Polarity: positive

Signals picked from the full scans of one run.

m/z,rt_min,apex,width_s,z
838.836,17.06,5.1e1,4,-
561.510,17.07,9.2e1,4,-
518.468,17.07,6.9e1,5,-
469.917,17.07,5.2e1,4,-
589.554,17.08,9.5e1,5,-
520.477,17.08,8.5e1,4,-
701.646,17.08,6.2e1,5,-
492.456,17.08,4.9e1,6,-
613.538,17.09,6.8e1,5,-
514.510,17.09,4.7e1,5,-
146.981,17.09,4.6e1,6,-
490.436,17.09,3.8e1,10,-
539.534,17.10,8.2e1,4,-
629.562,17.10,6.7e1,4,-
583.574,17.11,8.3e1,4,-
603.532,17.11,8.1e1,5,-
573.501,17.11,7.4e1,4,-
693.684,17.11,7.2e1,5,-
679.692,17.11,9.0e1,3,-
680.467,17.11,7.4e1,4,-
1347.864,17.12,7.8e1,4,-
710.474,17.12,4.0e1,4,-
744.817,17.12,2.7e1,5,-
496.488,17.14,7.9e1,5,-
545.458,17.14,4.7e1,3,-
745.733,17.14,3.2e1,6,-
744.507,17.15,6.2e1,6,-
625.526,17.15,4.4e1,5,-
694.733,17.16,6.3e1,4,-
591.617,17.17,6.8e1,5,-
513.515,17.17,4.7e1,5,-
530.452,17.17,4.3e1,6,-
473.369,17.17,3.2e1,4,-
480.454,17.17,5.7e1,7,-
539.542,17.19,9.2e1,7,-
511.499,17.19,5.2e1,6,-
712.675,17.20,6.6e1,4,-
673.631,17.21,8.8e1,5,-
613.581,17.21,8.5e1,5,-
401.945,17.21,5.1e1,4,-
